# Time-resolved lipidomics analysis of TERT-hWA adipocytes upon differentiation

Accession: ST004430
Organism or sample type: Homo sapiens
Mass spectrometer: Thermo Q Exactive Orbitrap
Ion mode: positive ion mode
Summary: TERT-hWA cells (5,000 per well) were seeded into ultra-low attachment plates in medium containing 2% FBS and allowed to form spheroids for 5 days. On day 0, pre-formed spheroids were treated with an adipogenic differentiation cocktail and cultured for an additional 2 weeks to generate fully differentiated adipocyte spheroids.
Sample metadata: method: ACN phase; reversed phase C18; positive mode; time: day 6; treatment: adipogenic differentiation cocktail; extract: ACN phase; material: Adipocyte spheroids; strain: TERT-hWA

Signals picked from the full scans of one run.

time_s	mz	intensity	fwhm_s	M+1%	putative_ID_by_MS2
220	315.253	4.3e5	11	19	Dibutyl sebacate, C18H34O4 [M+H]+
220	332.280	2.4e5	13	25
220	337.235	2.2e5	11	-
231	342.373	3.5e5	13	20
236	672.526	2.0e5	11	34
239	404.301	3.4e7	8	23
239	432.332	2.9e7	8	25
239	409.256	1.4e7	11	23
239	425.230	4.0e6	11	22
239	271.190	2.6e6	11	15	C15H27O4+
239	481.332	7.1e5	11	33	C31H45O4+
239	418.317	4.4e5	11	23
239	312.363	1.9e5	107	23
239	460.363	1.7e5	11	-
241	499.342	3.7e6	11	33	C31H47O5+
241	544.400	3.3e6	11	35
241	521.324	6.7e5	11	42
241	628.500	3.2e5	11	33
241	290.867	1.6e5	513	-
244	470.325	2.3e5	11	-
247	367.227	1.6e6	11	25	C24H31O3+
247	412.285	6.7e5	16	-
247	374.269	5.3e5	8	-
247	402.301	3.7e5	8	-
247	584.474	3.4e5	13	33
247	689.493	2.3e5	11	65
247	650.440	2.1e5	21	34
247	711.506	1.8e5	11	80
252	540.448	4.3e5	16	28	C28H62NO8+
252	667.480	2.0e5	11	78
255	645.467	3.1e5	8	62
255	430.390	2.5e5	16	26
258	623.453	3.4e5	11	66
260	496.421	5.1e5	16	28	C26H58NO7+
260	601.440	3.7e5	13	76
260	546.343	2.7e5	8	-
263	554.177	1.7e6	11	48
263	582.208	6.8e5	11	52
263	579.427	4.0e5	13	64
266	452.395	5.8e5	37	26
268	557.414	4.5e5	11	54
268	622.411	3.3e5	11	-
268	587.374	3.3e5	11	-
268	256.264	2.8e5	19	-
268	605.384	2.3e5	11	-
271	535.401	4.4e5	13	63
271	530.385	2.4e5	11	-
274	408.369	5.8e5	40	24
276	513.388	3.9e5	11	49
279	491.375	3.6e5	11	47
279	524.372	3.5e5	19	29	LPC 18:0, C26H54NO7P [M+H]+
282	392.374	1.6e5	53	26
284	469.361	2.8e5	11	47
287	431.385	3.0e5	8	-
287	393.290	2.5e5	32	15
287	447.348	2.0e5	11	-
290	348.347	1.8e5	40	-
290	303.290	1.7e5	19	-	C18H39O3+
292	374.222	2.6e5	8	-
292	353.248	1.9e5	8	-
295	472.379	2.3e5	67	-
295	384.348	1.6e5	96	26	C23H46NO3+
300	769.547	2.1e5	8	77
303	747.534	2.1e5	8	66
303	429.406	1.6e5	96	27
305	725.521	3.3e5	11	80
305	406.329	1.9e5	94	24	C23H45NNaO3+
308	431.385	4.1e5	11	-
308	703.508	4.0e5	19	75
308	408.310	3.1e5	13	27
311	681.495	4.0e5	16	70
316	659.482	4.6e5	11	68
319	637.469	4.6e5	11	73
319	448.321	3.4e5	11	-
322	628.195	1.7e6	11	57
322	615.456	4.6e5	13	70
322	656.227	3.4e5	11	64
324	593.442	4.8e5	14	53
327	284.295	7.5e5	16	18
327	634.447	5.1e5	8	44
327	571.379	2.8e5	8	-
330	571.429	3.9e5	11	82
332	549.417	4.1e5	11	48
335	803.544	6.6e5	46	54
335	422.327	3.8e5	75	25
338	413.267	9.9e6	75	26
338	527.404	3.2e5	14	52
340	391.285	1.8e7	65	27
340	429.241	2.3e6	78	26
340	454.293	4.0e5	80	31
340	505.390	2.3e5	14	68
343	436.343	1.9e7	67	28	C26H46NO4+
343	492.405	5.0e5	46	29
343	368.883	2.4e5	493	-
343	450.358	2.2e5	75	28
343	436.871	1.8e5	418	-
346	483.377	1.6e5	11	-
349	416.374	9.3e6	13	27
349	371.316	8.3e6	13	24	Di(2-ethylhexyl) adipate, C22H42O4 [M+H]+
349	393.298	6.2e6	13	24
349	388.343	3.9e6	13	24	C22H42O4 [M+NH4]+
349	409.272	9.6e5	13	19
349	783.575	5.3e5	13	50
349	545.340	3.3e5	51	-
349	402.358	2.6e5	13	26
351	591.401	1.9e5	48	23
354	562.366	2.9e5	54	37
359	506.367	2.3e5	54	-
362	504.361	3.5e6	54	-
362	538.145	8.8e5	13	38
362	590.398	4.8e5	51	-
362	567.322	1.7e5	56	37
365	478.178	3.7e5	32	40
365	497.259	2.2e5	51	-
370	481.285	7.8e5	51	31
373	476.329	2.5e6	51	32
373	505.364	1.2e6	54	-
373	459.303	8.0e5	51	31
373	560.423	2.4e5	54	36
373	519.360	1.6e5	51	43
375	702.214	1.1e6	11	65
375	730.246	2.0e5	11	-
378	983.565	2.4e5	19	64
381	419.316	1.4e6	59	29
381	464.374	1.4e6	67	32
381	368.425	3.9e5	40	28
383	457.272	3.2e5	56	29
386	441.298	1.2e6	59	29
397	548.387	1.4e6	8	34
397	503.329	1.0e6	8	32
397	520.356	6.6e5	8	30
397	525.311	2.3e5	8	-
397	442.332	1.9e5	46	43
402	255.059	2.2e5	385	-
410	312.326	3.3e5	16	18
413	479.394	1.9e5	45	18
416	433.332	5.8e5	37	28
416	338.342	5.2e5	13	24
418	455.314	5.3e5	37	33
421	478.390	6.1e5	45	-
424	575.374	1.9e5	11	-
429	612.164	9.8e5	13	53
429	358.251	2.2e5	1009	-
429	640.195	1.7e5	11	-
431	552.198	1.1e6	27	49
431	776.233	7.5e5	11	75
431	580.229	1.7e5	24	44
434	647.423	1.7e5	8	-
437	1159.686	1.8e5	11	79
442	702.508	2.9e5	22	48	PC 30:2, C38H72NO8P [M+H]+
448	447.347	5.0e6	40	32
448	492.405	4.4e6	40	33
448	485.303	1.1e6	38	31
448	915.669	1.9e5	22	71
450	469.330	4.7e6	38	31
453	300.896	2.7e5	519	-
466	576.405	3.5e5	11	41
466	470.421	3.1e5	45	35
466	778.539	2.3e5	24	54	PC 36:6, C44H76NO8P [M+H]+
474	461.363	6.4e5	35	-
474	483.345	6.3e5	32	34
474	506.421	5.5e5	35	33	C31H56NO4+
474	425.363	4.1e5	48	-
477	499.319	1.6e5	32	42
482	902.577	2.6e5	16	50	PI 38:5, C47H81O13P [M+NH4]+
482	876.561	1.6e5	13	52
493	850.252	4.2e5	11	84
493	516.427	3.0e5	21	36	C29H54O6 [M+NH4]+
493	521.382	2.6e5	21	32	C29H54O6 [M+Na]+
493	544.458	1.6e5	24	33
496	804.554	1.6e5	24	47
498	686.183	6.1e5	11	61
501	462.362	2.7e5	21	26
501	467.317	2.1e5	19	28
501	490.393	1.9e5	21	28
501	654.248	1.6e5	16	59
504	626.216	1.4e6	16	57
506	675.544	3.7e5	24	42	SM 32:1;O2, C37H75N2O6P [M+H]+
509	847.604	3.6e5	11	43
512	678.508	4.1e5	24	41	PC 28:0, C36H72NO8P [M+H]+
512	553.390	4.1e5	13	30
512	531.408	2.5e5	13	35
514	752.521	4.2e5	27	44	C40H76NO8P [M+Na]+
514	701.560	4.2e5	27	43	SM 34:2;O2, C39H77N2O6P [M+H]+
514	754.539	2.3e5	27	44
517	730.539	7.5e6	27	45	C40H77NO8P+
517	704.523	2.3e6	29	43	PC 30:1, C38H74NO8P [M+H]+
517	780.554	8.4e5	27	51	PC 36:5, C44H78NO8P [M+H]+
525	759.588	4.0e6	13	45
525	570.548	1.1e6	13	34
525	764.544	8.1e5	13	43
525	742.562	5.4e5	13	48
525	786.525	4.4e5	13	46
525	755.558	3.3e5	16	-
525	688.492	2.9e5	13	39
525	758.585	2.6e5	13	-
525	854.513	1.8e5	13	-
530	1194.820	2.4e5	13	94
538	756.555	7.4e5	51	46	PC 34:3, C42H78NO8P [M+H]+
541	806.570	5.9e5	27	49	PC 38:6, C46H80NO8P [M+H]+
552	924.271	2.8e5	11	82
552	689.560	2.3e5	24	45
554	904.592	5.8e5	13	52
557	718.539	3.8e5	30	38
557	744.555	3.3e5	38	45	C41H78NO8P [M+H]+
568	760.202	3.2e5	13	66
568	549.414	1.6e5	16	39
570	752.489	1.0e6	13	56
570	353.248	3.4e5	11	26
570	547.400	3.0e5	11	-
570	443.280	2.8e5	11	30
570	569.382	2.7e5	11	37
570	832.586	2.3e5	24	59	PC 40:7, C48H82NO8P [M+H]+
570	544.458	2.1e5	16	36	C31H58O6 [M+NH4]+
570	383.222	1.9e5	11	-
573	700.235	6.8e5	13	61
581	536.166	1.8e6	19	48
592	738.647	1.6e7	22	46
592	758.569	8.9e6	33	47	C42H81NO8P+
592	703.575	4.3e6	22	43
592	808.585	2.3e6	24	52
592	760.628	1.8e6	22	45
592	737.641	6.9e5	22	-
592	725.557	4.5e5	22	45
592	722.512	3.2e5	14	44	C41H73NO7P+
592	828.616	3.0e5	19	51
592	848.539	1.8e5	24	49
594	706.538	3.4e6	25	44	PC 30:0, C38H76NO8P [M+H]+
594	782.569	2.6e6	25	47
594	780.551	8.8e5	27	45	C42H80NO8P [M+Na]+
594	822.523	3.6e5	25	47
594	728.521	3.0e5	25	51
594	834.601	2.9e5	33	52	PC 40:6, C48H84NO8P [M+H]+
594	804.551	2.6e5	22	54
594	830.567	2.1e5	22	56
597	732.554	1.9e7	27	45
597	754.535	1.8e6	25	42
597	739.597	2.3e5	25	42
600	716.523	4.6e5	19	50	C39H75NO8P+
603	766.538	4.3e5	19	46	C43H77NO8P+
605	690.507	9.3e5	16	44
605	740.523	4.1e5	14	52	C41H75NO8P+
608	906.607	1.9e5	11	46
611	784.584	1.6e6	43	48
611	998.289	1.8e5	11	100
622	509.504	4.9e5	19	33	C32H65N2O2+
622	531.486	2.6e5	19	29
622	554.562	2.2e5	19	38
630	843.582	2.9e6	19	45
630	776.096	1.2e6	16	18
630	753.684	9.5e5	24	42
630	753.670	6.4e5	27	50
630	736.607	1.6e5	13	59
632	753.613	1.3e8	24	45
632	775.594	1.4e7	22	44
632	752.608	8.0e6	27	-
632	774.588	8.5e5	22	-
632	764.603	6.9e5	16	90
632	791.567	6.7e5	24	43
632	772.584	6.6e5	32	55	C43H83NO8P+
632	911.570	5.5e5	22	50
632	833.552	3.3e5	22	49
632	979.557	2.5e5	24	46
632	860.570	1.8e5	22	54
632	775.093	1.6e5	16	-
635	746.570	1.1e6	32	45
635	751.600	2.9e5	24	-
635	716.559	2.3e5	35	48
635	513.371	2.0e5	14	-
635	834.221	1.8e5	14	90
638	717.591	1.9e5	22	39
640	711.567	1.6e6	16	37
643	790.559	4.5e5	22	-
643	720.554	4.1e5	33	57	PC 31:0, C39H78NO8P [M+H]+
643	774.254	1.7e5	11	68
646	724.528	1.2e6	16	42	C41H75NO7P+
646	794.606	1.8e5	27	46
649	663.454	3.4e7	13	45	Tris(2,4-di-tert-butylphenyl)phosphate, C42H63O4P [M+H]+
649	708.512	3.3e7	13	49
649	680.481	3.3e7	13	47
649	685.436	1.6e7	13	47
649	764.574	6.3e6	13	52
649	750.560	2.5e6	13	53
649	736.543	1.6e6	16	51
649	723.509	1.3e6	13	-
649	694.496	1.3e6	13	46
649	726.462	1.2e6	13	49
649	722.530	3.9e5	16	-
649	784.529	2.6e5	16	53
651	701.410	3.2e6	16	47
651	778.590	3.9e5	11	59
651	1075.713	2.5e5	16	67
651	796.564	2.2e5	11	60
651	721.507	2.0e5	14	-
651	753.424	1.7e5	11	-
654	610.185	9.0e6	13	59
657	768.589	1.6e5	38	33
660	452.322	4.4e5	1902	-	C22H46NO8+
673	550.218	2.1e5	13	50
676	786.601	7.5e6	27	49	PC 36:2, C44H84NO8P [M+H]+
676	808.584	6.1e5	29	52
676	537.396	3.3e5	16	32
676	731.469	2.6e5	11	52
676	750.544	1.9e5	13	-
676	532.440	1.9e5	16	-
678	560.502	2.8e5	13	41
678	538.520	2.5e5	13	-	Cer 34:1;O2, C34H67NO3 [M+H]+
681	760.586	1.4e7	29	47	C42H82NO8P [M+H]+
681	782.568	1.1e6	29	46	C42H82NNaO8P+
681	744.555	5.5e5	16	51
681	850.555	2.0e5	27	58
684	810.602	6.5e5	29	51	PC 38:4, C46H84NO8P [M+H]+
686	718.540	7.3e5	19	46
686	756.553	3.1e5	32	41
689	734.571	3.8e6	35	46
689	768.555	6.4e5	16	47
689	731.607	1.8e5	29	40
702	752.560	1.7e5	19	-
713	638.657	7.2e5	16	43
713	624.641	2.5e5	16	43
713	568.578	2.0e5	16	33
713	610.625	1.8e5	16	39
716	537.536	1.3e7	16	39
716	559.518	6.8e6	16	37
716	582.594	5.0e6	16	40
716	575.492	5.8e5	16	39
716	1096.046	1.6e5	11	82
721	684.204	1.4e7	13	65
721	712.235	1.6e5	13	62
732	752.560	6.3e5	19	46	C43H79NO7P+
732	774.601	2.7e5	48	-
732	702.543	2.6e5	19	50
732	744.591	2.0e5	38	47
735	679.432	1.9e5	11	46
740	744.171	3.9e5	16	66
754	624.237	3.6e6	16	61
754	746.606	2.6e5	49	47
765	814.633	2.2e5	43	52	PC 38:2, C46H88NO8P [M+H]+
767	811.669	1.9e5	43	51
775	746.570	3.5e5	19	46
781	788.617	1.3e6	40	48	C44H86NO8P [M+H]+
789	548.504	1.5e7	16	40
789	569.434	6.0e6	19	38
789	576.535	4.8e6	19	41
789	553.460	2.0e6	19	41
789	475.415	5.1e5	16	35
789	562.520	2.5e5	16	42
789	531.478	2.4e5	16	41
792	762.600	1.8e5	43	46
794	758.222	7.5e6	13	75
810	565.567	6.4e6	19	40	C36H73N2O2+
810	587.549	3.8e6	19	39
810	610.625	2.1e6	19	44
810	666.688	3.7e5	19	48
810	603.523	2.8e5	21	45
810	643.528	2.6e5	16	38
810	638.572	1.9e5	16	49
816	818.189	1.9e5	22	81
818	617.512	1.9e5	16	35
829	698.256	6.8e6	16	69
829	726.287	1.8e5	13	-
850	813.685	3.7e5	59	53	SM 42:2;O2, C47H93N2O6P [M+H]+
864	832.241	2.2e6	16	80
866	647.460	4.2e6	16	47
882	787.670	1.6e5	48	50
898	772.274	2.9e6	16	76
904	593.599	1.1e6	21	44
904	615.581	7.1e5	21	38
904	638.657	3.4e5	21	48
923	906.261	5.8e5	13	-
923	907.261	5.5e5	13	76
963	846.294	5.0e5	16	84
973	815.701	2.0e5	51	55
979	980.279	1.9e5	13	99
1021	351.100	2.8e5	938	-
1154	566.889	6.1e5	952	-
1178	634.877	4.5e5	936	-
1181	705.583	1.7e5	24	-
1194	770.852	2.2e5	893	-
1197	317.115	2.1e5	916	-
1202	359.241	1.9e5	705	-
1234	905.757	1.9e5	16	57
1237	900.803	1.8e5	16	59
1245	874.786	2.7e5	19	59
1245	879.742	2.4e5	19	67
1253	692.836	2.8e5	911	-
1276	430.914	1.4e6	962	-
1282	760.823	2.0e5	898	-
1290	624.848	3.3e5	954	-
1290	702.864	3.2e5	930	-
1290	902.818	2.6e5	24	61
1290	907.773	2.3e5	27	69
1292	498.902	9.1e5	954	-
1295	490.870	1.8e5	959	-
1300	876.802	2.4e5	19	65
1300	881.757	2.2e5	19	63
1319	556.861	4.3e5	962	-
1481	478.844	2.0e5	1283	-
1505	393.299	3.6e5	1302	-
1507	422.327	1.7e5	733	-
